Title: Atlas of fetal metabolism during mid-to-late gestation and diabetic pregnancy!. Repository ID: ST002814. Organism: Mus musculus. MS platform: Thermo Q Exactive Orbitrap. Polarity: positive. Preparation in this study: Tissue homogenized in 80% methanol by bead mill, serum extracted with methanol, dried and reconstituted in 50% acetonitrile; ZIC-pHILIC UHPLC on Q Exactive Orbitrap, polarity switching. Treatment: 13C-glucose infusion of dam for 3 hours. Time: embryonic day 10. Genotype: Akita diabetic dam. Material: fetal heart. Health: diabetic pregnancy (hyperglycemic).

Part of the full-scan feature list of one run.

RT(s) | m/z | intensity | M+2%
90 | 667.948 | 5.0e5 | -
90 | 746.560 | 4.8e5 | -
90 | 522.248 | 4.3e5 | -
90 | 674.503 | 4.2e5 | -
90 | 392.768 | 4.2e5 | -
92 | 452.320 | 2.4e7 | 4
92 | 466.174 | 8.4e6 | -
92 | 766.551 | 5.3e6 | -
92 | 299.257 | 4.8e6 | -
92 | 916.559 | 4.7e6 | -
92 | 271.226 | 3.9e6 | -
92 | 900.564 | 3.1e6 | -
92 | 902.579 | 2.6e6 | 17
92 | 468.190 | 2.2e6 | -
92 | 399.250 | 1.8e6 | -
92 | 451.163 | 1.4e6 | -
92 | 379.247 | 1.4e6 | -
92 | 599.389 | 1.3e6 | -
92 | 383.763 | 1.1e6 | -
92 | 484.383 | 1.0e6 | -
92 | 450.378 | 9.3e5 | -
92 | 474.232 | 8.7e5 | -
92 | 281.247 | 8.4e5 | -
92 | 394.352 | 8.2e5 | -
92 | 616.461 | 7.8e5 | -
92 | 419.774 | 7.0e5 | -
92 | 556.404 | 6.8e5 | -
92 | 313.143 | 6.6e5 | -
92 | 438.378 | 6.3e5 | -
92 | 614.482 | 6.3e5 | -
92 | 526.430 | 6.1e5 | -
92 | 405.775 | 5.9e5 | -
92 | 764.542 | 5.9e5 | -
92 | 514.394 | 5.9e5 | -
92 | 280.326 | 5.8e5 | -
92 | 570.456 | 5.6e5 | -
92 | 482.404 | 5.3e5 | -
92 | 133.101 | 5.1e5 | -
92 | 702.534 | 5.0e5 | -
92 | 790.586 | 4.6e5 | -
